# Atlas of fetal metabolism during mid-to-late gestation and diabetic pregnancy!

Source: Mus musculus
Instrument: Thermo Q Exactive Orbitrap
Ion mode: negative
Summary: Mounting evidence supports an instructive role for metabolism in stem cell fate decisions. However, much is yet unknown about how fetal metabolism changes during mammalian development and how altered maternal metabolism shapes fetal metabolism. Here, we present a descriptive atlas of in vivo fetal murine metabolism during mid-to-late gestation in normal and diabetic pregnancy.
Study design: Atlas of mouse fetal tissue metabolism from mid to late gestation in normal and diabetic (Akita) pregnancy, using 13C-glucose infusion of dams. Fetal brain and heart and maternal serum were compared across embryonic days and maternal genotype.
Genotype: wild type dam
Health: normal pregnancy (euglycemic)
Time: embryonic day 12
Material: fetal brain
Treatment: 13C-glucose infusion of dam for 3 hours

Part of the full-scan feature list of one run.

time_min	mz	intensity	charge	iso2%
1.39	885.5465	5.3e6	1	22
1.39	883.5314	2.9e6	1	-
1.39	834.5265	2.5e6	1	-
1.39	810.5264	1.7e6	1	29
1.39	760.5117	1.2e6	1	35
1.39	786.5273	9.7e5	1	-
1.39	857.5158	9.4e5	1	-
1.39	747.5153	7.3e5	-	-
1.39	838.5575	6.6e5	1	-
1.39	788.5443	5.7e5	1	-
1.39	806.4950	5.4e5	1	-
1.39	808.5096	4.6e5	1	-
1.39	758.4953	3.6e5	-	-
1.39	832.5105	3.3e5	1	-
1.39	782.4952	3.2e5	1	-
1.39	862.5561	2.6e5	-	-
1.39	784.5106	2.5e5	1	-
1.39	98.3959	2.4e5	-	-
1.44	485.2806	3.3e7	1	5
1.44	547.2808	1.1e7	1	6
1.44	764.5180	7.6e5	1	-
1.44	748.5246	7.3e5	1	-
1.44	746.5104	4.5e5	-	-
1.44	722.5108	4.3e5	1	23
1.44	738.5057	4.1e5	1	-
1.44	870.5829	3.3e5	1	-
1.44	732.4796	3.2e5	1	-
1.44	772.5256	2.9e5	1	-
1.44	767.5376	2.5e5	-	-
1.44	750.5412	2.5e5	1	-
1.44	714.5057	2.4e5	1	-
1.48	325.1830	6.6e6	1	4
1.48	697.2889	3.8e6	1	10
1.48	339.1985	2.8e6	1	4
1.48	653.2990	1.2e6	1	8
1.48	842.5522	8.2e5	1	-
1.48	790.5202	7.9e5	1	-
1.48	311.2944	6.8e5	1	-
1.48	846.5837	6.5e5	1	-
1.48	283.3898	6.5e5	1	-
1.48	868.5679	5.5e5	1	-
1.48	255.1203	4.8e5	-	-
1.48	816.5363	3.7e5	1	-
1.48	866.5516	3.4e5	1	-
1.48	293.1777	2.5e5	-	-
1.48	742.5363	2.5e5	1	-
1.48	313.0775	2.5e5	-	-
1.53	283.2632	1.2e8	1	2
1.53	311.1676	6.4e6	1	5
1.53	281.2480	4.2e6	1	18
1.53	447.1326	3.2e6	1	-
1.53	792.5369	2.8e6	1	27
1.53	820.5681	2.4e6	1	17
1.53	297.1518	1.8e6	1	4
1.53	818.5526	1.8e6	1	-
1.53	269.2479	1.3e6	1	-
1.53	384.3105	1.2e6	1	-
1.53	253.2165	1.1e6	1	85
1.53	255.2431	7.8e5	-	-
1.53	327.2315	7.6e5	1	-
1.53	255.2460	7.4e5	-	-
1.53	279.2324	7.3e5	-	-
1.53	303.2321	6.3e5	1	-
1.53	299.2580	6.0e5	1	-
1.53	449.1492	5.6e5	1	-
1.53	356.2794	4.4e5	-	-
1.53	326.2686	4.2e5	1	-
1.53	265.1472	3.8e5	-	-
1.53	255.2884	3.1e5	-	-
1.53	267.2320	2.8e5	-	-
1.53	840.5359	2.8e5	1	-
1.53	70.8158	2.7e5	-	-
1.58	255.2320	1.5e8	1	1
1.58	227.2006	7.8e7	1	1
1.58	357.2997	4.3e6	1	3
1.58	297.2424	1.5e6	1	10
1.58	241.2162	1.4e6	1	-
1.58	329.2684	1.3e6	1	9
1.58	280.3151	1.2e6	1	-
1.58	280.1420	1.2e6	1	-
1.58	401.2892	1.2e6	1	-
1.58	269.2114	1.1e6	1	-
1.58	308.2948	9.2e5	1	-
1.58	400.3052	7.8e5	1	-
1.58	213.1848	5.9e5	-	-
1.58	766.5218	5.8e5	1	-
1.58	844.5667	5.7e5	1	-
1.58	283.3927	5.7e5	1	-
1.58	248.0791	5.6e5	2	-
1.58	271.2269	5.5e5	-	-
1.58	336.3260	5.4e5	1	-
1.58	283.2073	5.0e5	-	-
1.58	298.2375	4.6e5	1	-
1.58	239.0587	4.4e5	-	-
1.58	280.2937	3.9e5	-	-
1.58	276.2325	3.4e5	-	-
1.58	373.2582	3.2e5	-	-
1.58	339.2275	2.7e5	-	-
1.58	483.2733	2.7e5	-	-
1.58	403.3050	2.7e5	-	-
